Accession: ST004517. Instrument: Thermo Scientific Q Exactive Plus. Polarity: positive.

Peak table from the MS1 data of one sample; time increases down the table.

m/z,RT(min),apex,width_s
342.1763,6.35,1.9e6,4
370.2076,6.35,5.6e5,4
232.1548,6.40,7.8e5,3
402.2701,6.46,3.2e6,5
536.3280,6.46,8.9e5,8
385.2435,6.46,5.6e5,5
358.2438,6.47,7.6e5,4
386.2025,6.48,8.3e5,14
455.2489,6.48,7.8e5,3
312.2020,6.48,7.3e5,4
355.1966,6.50,1.5e6,4
481.2622,6.50,1.0e6,4
400.2545,6.50,1.0e6,5
328.2333,6.50,6.8e5,12
360.2132,6.51,5.0e5,4
174.1128,6.53,1.3e6,4
227.1282,6.56,8.1e5,3
342.2128,6.58,9.8e5,5
500.2719,6.59,5.0e5,5
369.1185,6.61,4.4e6,4
177.0549,6.61,2.6e6,4
518.3174,6.61,2.5e6,4
473.2597,6.61,2.1e6,3
504.2655,6.61,1.5e6,12
355.1028,6.62,2.6e6,3
803.2032,6.62,5.9e5,3
580.3546,6.69,8.7e5,9
279.1707,6.72,1.2e6,4
343.1029,6.74,7.9e5,24
548.3642,6.76,4.4e6,4
446.2965,6.76,2.4e6,5
360.1293,6.76,1.1e6,24
525.2885,6.76,8.9e5,3
499.2752,6.76,5.8e5,3
494.7877,6.79,1.2e6,4
402.2702,6.81,8.8e5,4
165.0550,6.81,7.9e5,5
147.0443,6.81,5.8e5,5
314.1392,6.85,9.6e5,3
372.2597,6.85,8.4e5,12
531.1714,6.85,6.6e5,3
316.2237,6.85,5.1e5,3
399.2231,6.86,1.3e6,5
430.2289,6.86,8.5e5,13
444.2809,6.86,8.1e5,4
325.0924,6.87,4.3e6,4
773.1933,6.87,6.8e5,4
287.0555,6.87,6.6e5,4
517.2860,6.88,1.8e6,4
562.3440,6.88,1.2e6,10
548.2917,6.88,1.2e6,13
323.1607,6.90,2.8e6,7
502.2917,6.90,2.1e6,4
186.1129,6.91,5.8e5,5
281.1964,6.91,5.7e5,8
182.0815,6.91,5.3e5,7
624.3809,6.92,6.8e5,9
386.2389,6.95,8.1e5,5
312.1657,6.95,6.8e5,4
229.6201,6.97,7.9e5,3
339.1080,6.97,6.0e5,13
356.2283,6.98,5.3e5,4
592.3907,7.00,3.9e6,4
569.3148,7.00,1.3e6,3
274.1703,7.00,6.4e5,4
490.3226,7.01,1.6e6,5
543.3016,7.01,5.4e5,4
249.0737,7.02,1.3e6,3
475.1577,7.02,6.8e5,3
226.0841,7.02,5.8e5,6
88.0759,7.04,2.2e6,119
111.0806,7.04,1.1e6,6
817.2192,7.08,1.3e6,4
118.0864,7.09,2.6e6,91
330.1188,7.09,5.5e5,4
167.0705,7.10,3.7e6,3
388.1607,7.10,2.9e6,3
386.1451,7.10,1.7e6,3
365.0849,7.10,1.5e6,3
702.2249,7.10,8.8e5,3
707.1803,7.10,8.7e5,3
446.2966,7.11,8.0e5,4
561.3124,7.13,1.6e6,7
592.3183,7.13,1.3e6,11
606.3700,7.13,1.2e6,7
501.1607,7.13,6.1e5,3
668.4073,7.13,5.2e5,8
208.0973,7.14,1.4e6,4
120.0810,7.14,7.7e5,4
343.2208,7.14,5.1e5,9
249.1603,7.16,9.4e5,4
416.2860,7.16,8.3e5,7
443.2495,7.17,1.2e6,4
488.3072,7.17,6.3e5,4
235.1083,7.18,1.5e6,4
304.6969,7.21,4.7e6,4
313.2101,7.21,3.1e6,6
636.4172,7.21,2.3e6,4
312.2175,7.21,6.1e5,4
613.3413,7.21,5.9e5,3
217.1226,7.22,1.2e6,4
193.0499,7.22,6.0e5,5
433.2374,7.22,5.3e5,4
534.3489,7.26,1.1e6,4
474.2551,7.26,8.2e5,12
195.0655,7.28,1.3e6,4
177.0549,7.28,9.4e5,5
430.2653,7.28,7.7e5,5
320.1997,7.29,1.2e6,7
311.6864,7.29,8.5e5,6
487.2560,7.33,9.1e5,3
605.3388,7.35,1.3e6,7
365.2339,7.35,9.2e5,9
650.3966,7.35,8.2e5,9
303.1731,7.35,6.9e5,7
787.2092,7.36,1.4e6,3
636.3450,7.36,1.2e6,12
287.0557,7.36,9.4e5,5
207.0657,7.39,1.6e6,4
225.0762,7.39,6.4e5,4
490.3228,7.39,5.7e5,4
188.1285,7.40,7.0e5,4
356.1921,7.41,8.2e5,4
356.2285,7.41,5.8e5,11
635.3858,7.42,4.0e6,4
680.4436,7.42,1.5e6,4
349.2390,7.42,5.1e5,5
309.0976,7.43,3.3e6,4
460.3124,7.43,6.4e5,8
316.1813,7.45,1.0e6,4
324.6945,7.45,6.0e5,4
487.2756,7.46,1.1e6,5
578.3757,7.49,8.8e5,5
130.0655,7.49,6.7e5,4
251.1860,7.50,2.6e6,9
131.0859,7.50,6.4e5,5
387.2470,7.51,9.7e5,10
573.2678,7.51,6.1e5,4
247.1084,7.54,8.8e5,4
342.2131,7.55,4.3e6,6
333.6998,7.55,3.1e6,6
325.1865,7.55,1.9e6,6
487.2560,7.55,1.0e6,3
518.2815,7.55,7.7e5,11
649.3653,7.55,6.4e5,8
474.2916,7.57,6.3e5,5
680.3711,7.58,1.0e6,13
371.2520,7.61,2.8e6,4
679.4121,7.61,2.0e6,3
724.4698,7.61,1.4e6,3
359.7140,7.61,5.6e5,4
386.2755,7.61,5.6e5,8
534.3490,7.62,5.6e5,4
338.1943,7.63,1.7e6,3
346.7078,7.63,1.0e6,3
188.1286,7.65,9.0e5,4
349.2028,7.65,5.1e5,11
504.3386,7.67,5.5e5,7
710.4179,7.69,3.6e6,10
299.1132,7.69,2.6e6,4
409.2601,7.69,1.1e6,9
237.0763,7.69,1.1e6,4
321.0952,7.69,8.6e5,5
316.1398,7.69,7.6e5,4
344.1712,7.69,7.2e5,5
622.4019,7.69,7.0e5,4
391.7414,7.69,5.3e5,10
775.2090,7.70,1.5e6,3
287.0556,7.70,1.3e6,3
531.3018,7.70,1.1e6,4
449.1085,7.70,8.4e5,3
193.0499,7.70,6.3e5,4
347.1996,7.74,3.3e6,6
337.1765,7.74,1.2e6,4
378.2416,7.74,1.1e6,6
371.2165,7.77,1.2e6,11
724.3973,7.77,7.6e5,10
393.2650,7.78,3.7e6,4
768.4961,7.78,1.1e6,3
723.4384,7.78,1.0e6,4
400.2185,7.78,8.5e5,5
381.7272,7.78,7.1e5,4
384.7518,7.78,5.0e5,5
754.4443,7.82,2.1e6,10
360.2074,7.82,1.7e6,4
368.7207,7.82,8.9e5,4
562.3080,7.82,7.6e5,11
518.3178,7.82,5.6e5,6
424.1908,7.84,2.6e6,3
303.1710,7.84,1.4e6,5
431.2733,7.85,9.8e5,10
253.1515,7.88,1.6e6,4
430.3019,7.89,5.2e5,9
369.2128,7.92,3.6e6,6
400.2549,7.92,1.6e6,4
263.1761,7.92,1.1e6,4
575.3281,7.93,9.3e5,4
296.1500,7.93,5.5e5,5
812.5225,7.94,5.5e5,4
424.1906,7.96,3.0e6,3
415.2781,7.96,2.9e6,4
393.2297,7.96,1.8e6,10
146.0603,7.96,9.0e5,5
403.7402,7.96,6.0e5,4
767.4646,7.96,5.2e5,4
406.7649,7.96,5.1e5,4
163.1333,7.97,6.2e5,11
382.2205,7.98,1.8e6,3
390.7338,7.98,8.4e5,5
440.2288,7.98,5.3e5,4
453.2862,8.00,9.6e5,10
384.7161,8.01,6.3e5,10
364.2444,8.05,7.8e5,3
606.3341,8.05,7.7e5,10
388.1975,8.06,2.9e6,5
391.2259,8.08,3.8e6,6
343.1396,8.08,3.5e6,4
365.1216,8.08,2.3e6,4
237.0764,8.08,1.8e6,4
798.4706,8.08,1.3e6,10
422.2679,8.08,1.3e6,8
394.2169,8.09,4.6e6,4
437.2914,8.10,3.2e6,3
425.7534,8.10,7.0e5,4
856.5492,8.10,6.2e5,3
428.7782,8.10,5.0e5,4
415.2426,8.12,2.2e6,10
444.2449,8.12,7.7e5,4
404.2337,8.14,1.8e6,4
475.2994,8.14,9.7e5,10
619.3547,8.14,9.5e5,4
412.7471,8.14,7.6e5,4
406.7296,8.14,7.0e5,10
842.4968,8.20,9.5e5,9
386.2574,8.22,9.0e5,4
413.2388,8.24,3.8e6,6
444.2811,8.24,1.3e6,8
789.2246,8.24,5.4e5,4
872.5434,8.25,3.5e6,3
459.3043,8.25,3.3e6,3
222.1130,8.25,1.2e6,4
447.7663,8.25,7.0e5,3
337.1764,8.26,1.7e6,4
650.3603,8.26,7.2e5,10
437.2553,8.29,2.3e6,11
426.2468,8.29,1.3e6,4
497.3123,8.29,8.6e5,10
434.7599,8.29,6.1e5,4
428.7422,8.32,7.5e5,10
349.2208,8.33,2.3e6,3
340.7076,8.33,1.2e6,5
318.1968,8.33,9.4e5,3
886.5230,8.33,6.3e5,8
253.1513,8.33,6.2e5,4
435.2520,8.37,3.1e6,6
466.2943,8.37,1.2e6,8
408.2704,8.37,9.0e5,4
399.7573,8.37,5.4e5,4
387.1657,8.38,2.8e6,5
481.3176,8.38,2.6e6,4
432.2237,8.38,2.6e6,6
916.5699,8.38,2.4e6,4
409.1476,8.38,1.5e6,5
237.0760,8.38,6.6e5,5
488.2710,8.40,7.1e5,4
469.7793,8.40,6.0e5,4
225.1491,8.41,1.5e6,5
459.2685,8.42,2.3e6,10
448.2599,8.42,1.3e6,4
519.3254,8.42,8.6e5,9
227.1284,8.44,7.3e5,4
456.7730,8.44,5.6e5,4
316.1551,8.44,5.5e5,4
694.3867,8.46,6.2e5,10
450.7552,8.48,8.2e5,10
457.2651,8.50,3.5e6,6
724.4335,8.50,2.9e6,4
362.7206,8.50,2.8e6,4
340.2099,8.50,1.4e6,3
488.3076,8.50,8.9e5,8
354.2073,8.50,5.2e5,4
503.3308,8.52,2.2e6,3
960.5963,8.52,1.6e6,4
541.3384,8.52,8.5e5,9
430.2837,8.52,8.1e5,4
491.7925,8.52,6.1e5,3
327.1597,8.52,5.4e5,4
421.7705,8.52,5.0e5,4
218.2120,8.53,3.5e6,4
394.1868,8.53,6.2e5,4
481.2816,8.56,2.5e6,10
470.2729,8.56,1.4e6,3
174.1856,8.56,7.3e5,4
478.7860,8.56,5.8e5,3
249.1127,8.57,5.5e5,5
127.0157,8.58,4.3e6,5
228.1365,8.58,2.4e6,5
205.0605,8.58,9.4e5,5
365.1496,8.58,5.9e5,3
472.7682,8.60,1.0e6,8
418.1714,8.61,5.7e5,7
334.1558,8.62,6.1e5,4
479.2780,8.64,3.4e6,6
525.3441,8.64,2.1e6,3
1004.6224,8.64,1.6e6,3
510.3208,8.64,7.4e5,7
563.3518,8.64,7.3e5,8
532.2973,8.64,6.8e5,5
378.2235,8.64,6.8e5,6
513.8054,8.64,5.7e5,3
738.4127,8.64,5.6e5,9
431.1920,8.65,2.0e6,5
476.2499,8.65,1.6e6,5
452.2966,8.65,8.7e5,4
453.1738,8.65,6.4e5,6
384.7336,8.66,3.4e6,4
768.4597,8.66,1.9e6,4
362.2229,8.66,1.3e6,4
492.2859,8.68,1.1e6,3
376.2205,8.68,7.8e5,4
503.2945,8.69,2.3e6,10
408.2703,8.72,5.7e5,4
570.3640,8.73,3.2e6,4
494.7812,8.73,9.4e5,9
468.2498,8.74,2.1e6,4
585.3647,8.74,6.5e5,9
486.2672,8.74,5.0e5,7
319.1657,8.76,4.8e6,4
501.2909,8.76,3.0e6,5
547.3569,8.76,1.6e6,3
1048.6483,8.76,1.2e6,3
532.3337,8.76,6.6e5,7
535.8182,8.76,5.1e5,4
474.3096,8.77,8.9e5,4
465.7964,8.77,5.3e5,3
326.2543,8.78,1.1e6,11
309.2277,8.80,3.3e6,10
400.2366,8.80,1.2e6,8
514.2992,8.80,1.0e6,4
525.3076,8.81,2.2e6,10
219.1022,8.81,6.8e5,4
406.7469,8.82,3.8e6,4
812.4862,8.82,1.3e6,4
384.2360,8.82,1.2e6,4
398.2337,8.82,1.0e6,4
462.1976,8.84,7.8e5,12
335.1607,8.84,7.1e5,4
516.7943,8.85,9.2e5,8
523.3040,8.86,3.0e6,5
475.2180,8.86,1.8e6,5
569.3714,8.86,1.1e6,3
520.2758,8.86,8.8e5,6
1092.6744,8.86,6.5e5,4
383.0437,8.86,6.3e5,4
576.3234,8.86,5.7e5,4
557.8319,8.86,5.3e5,3
607.3778,8.86,5.2e5,10
496.3221,8.89,8.0e5,4
317.1500,8.89,5.3e5,3
536.3119,8.90,9.4e5,3
324.2385,8.93,6.7e5,10
303.1708,8.94,2.2e6,6
413.7362,8.94,5.0e5,6
428.7598,8.96,4.3e6,4
267.1231,8.96,1.5e6,5
422.2495,8.96,1.5e6,9
420.2465,8.96,1.3e6,4
406.2488,8.96,7.5e5,3
856.5117,8.96,7.2e5,4
553.8307,8.97,4.5e6,6
545.3170,8.97,2.5e6,5
547.3203,8.97,2.2e6,9
379.5720,8.97,1.5e6,3
373.8966,8.97,1.1e6,3
591.3849,8.97,1.0e6,3
385.2474,8.97,8.2e5,3
538.8071,8.97,7.6e5,7
1136.7009,8.97,7.3e5,3
579.8451,8.97,5.0e5,3
418.2130,8.98,3.6e6,3
390.9230,8.98,1.0e6,4
619.2770,9.00,9.8e5,4
452.2963,9.00,5.6e5,3
558.3253,9.01,8.1e5,3
518.3356,9.01,6.1e5,4
569.8355,9.04,1.0e6,9
506.2236,9.04,1.0e6,11
394.2475,9.06,3.3e6,4
399.9231,9.06,2.9e6,4
388.5720,9.06,2.3e6,4
519.2441,9.06,1.4e6,4
560.8206,9.06,7.2e5,7
613.3982,9.06,6.0e5,3
564.3023,9.06,5.8e5,4
575.8439,9.08,3.8e6,6
567.3305,9.08,2.3e6,6
569.3338,9.08,1.8e6,9
1180.7275,9.08,5.1e5,4
450.7730,9.09,4.3e6,4
444.2628,9.09,1.7e6,8
